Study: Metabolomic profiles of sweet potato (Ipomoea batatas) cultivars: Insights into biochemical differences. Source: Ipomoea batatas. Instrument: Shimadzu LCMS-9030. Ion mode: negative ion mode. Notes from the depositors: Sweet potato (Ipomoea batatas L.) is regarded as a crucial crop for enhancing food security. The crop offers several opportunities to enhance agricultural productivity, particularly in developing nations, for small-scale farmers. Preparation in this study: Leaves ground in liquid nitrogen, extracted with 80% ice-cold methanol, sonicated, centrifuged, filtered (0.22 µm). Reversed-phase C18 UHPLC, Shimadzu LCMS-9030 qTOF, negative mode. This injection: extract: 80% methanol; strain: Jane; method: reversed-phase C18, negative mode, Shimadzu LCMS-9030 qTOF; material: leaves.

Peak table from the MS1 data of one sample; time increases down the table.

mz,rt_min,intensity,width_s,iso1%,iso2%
657.2584,4.58,1.0e3,6,-,-
563.2789,4.58,1.1e3,4,-,-
741.2420,4.59,2.9e3,5,44,28
662.2549,4.59,1.8e3,6,-,-
617.2618,4.59,1.2e3,6,-,-
414.1930,4.59,9.6e2,7,-,-
598.2816,4.59,2.4e3,5,62,-
415.1978,4.60,1.5e3,5,-,-
561.1981,4.60,1.4e3,5,-,-
603.1532,4.61,2.8e3,1,-,-
515.2556,4.61,1.8e3,1,-,-
839.1849,4.61,1.3e3,6,47,-
620.2663,4.61,1.1e3,3,-,-
577.1936,4.61,2.4e3,5,34,-
857.4044,4.61,1.9e3,8,41,-
487.3910,4.62,1.7e3,1,-,-
319.1224,4.62,1.2e3,6,-,-
715.2604,4.62,1.2e3,5,-,-
671.2681,4.62,2.1e3,11,43,-
729.3719,4.62,2.0e3,5,32,-
745.2487,4.62,1.2e3,8,-,-
515.2785,4.63,1.8e3,3,-,-
183.1390,4.63,1.5e3,3,-,-
533.2041,4.63,1.0e3,4,-,-
417.2116,4.63,1.7e3,5,-,-
579.2500,4.63,1.2e3,5,-,-
641.2617,4.63,1.0e3,4,-,-
515.2593,4.63,2.3e3,1,-,-
349.1244,4.63,1.3e3,6,-,-
431.2277,4.63,1.2e3,5,-,-
648.4315,4.64,1.4e3,3,-,-
599.2827,4.64,9.5e2,2,-,-
281.1371,4.64,3.9e3,6,-,-
670.2595,4.64,1.6e3,7,-,-
620.2964,4.65,1.3e3,5,-,-
487.3766,4.65,1.2e3,2,-,-
195.1389,4.65,1.2e3,5,-,-
697.2516,4.65,1.8e3,5,46,-
215.1551,4.65,1.7e3,5,-,-
635.2353,4.65,1.2e3,5,-,-
605.0905,4.65,1.0e3,20,-,-
653.3204,4.65,9.9e2,6,-,-
453.2163,4.65,9.9e2,5,-,-
391.1968,4.66,1.1e3,5,-,-
603.1339,4.66,1.5e3,3,-,-
648.4104,4.66,1.0e3,7,-,-
697.3095,4.67,1.4e3,7,47,-
560.2594,4.67,1.8e3,7,-,-
515.2498,4.67,1.6e3,6,-,-
580.2856,4.68,1.1e3,6,-,-
625.2530,4.68,2.6e3,6,35,24
581.2690,4.69,1.4e3,3,-,-
669.2555,4.69,3.8e3,16,-,-
713.3616,4.69,1.4e3,5,-,-
579.2823,4.70,3.1e3,5,-,-
602.2701,4.70,2.5e3,7,-,-
213.2365,4.70,1.3e3,6,-,-
515.2348,4.70,1.3e3,8,-,-
757.3879,4.71,3.6e3,5,38,-
581.2850,4.71,1.6e3,3,-,-
667.2378,4.71,1.1e3,6,-,-
329.2334,4.71,2.6e3,7,-,-
519.0988,4.71,1.7e3,2,-,-
522.2366,4.71,9.6e2,5,-,-
563.4834,4.72,1.2e3,3,-,-
520.1098,4.72,1.2e3,2,-,-
961.4525,4.72,9.7e2,7,-,-
479.2052,4.72,1.6e3,5,-,-
653.1847,4.72,1.5e3,6,49,-
564.3643,4.73,2.0e3,2,-,-
541.2067,4.73,1.2e3,7,-,-
661.1904,4.74,2.2e3,5,-,-
322.2027,4.74,1.5e3,4,-,-
481.2026,4.74,3.7e3,5,26,-
587.2116,4.74,3.2e3,5,41,-
683.2735,4.74,3.1e3,5,-,-
728.2664,4.74,2.0e3,5,-,-
799.3989,4.75,1.9e3,4,41,-
515.2652,4.75,1.8e3,1,-,-
947.4358,4.76,1.1e3,4,-,-
349.0358,4.76,2.1e3,7,-,-
684.2772,4.76,1.4e3,5,-,-
729.2667,4.76,1.1e3,5,-,-
365.1646,4.76,1.3e3,6,-,-
576.2183,4.76,1.3e3,6,-,-
225.1496,4.77,1.5e3,5,-,-
629.2266,4.77,1.1e3,6,-,-
647.4271,4.77,2.8e3,3,-,-
531.2245,4.77,1.4e3,8,-,-
641.2631,4.78,3.2e3,5,51,-
575.2144,4.78,3.0e3,7,-,-
519.3451,4.78,9.6e2,5,-,-
648.4407,4.78,9.9e2,3,-,-
571.4004,4.79,1.2e3,5,-,-
819.3673,4.79,1.3e3,7,-,-
913.4670,4.79,9.4e2,6,-,-
889.4314,4.79,1.8e3,5,-,-
603.1773,4.80,1.4e3,2,-,-
643.2750,4.80,1.1e3,2,-,-
647.4152,4.80,2.5e3,1,-,-
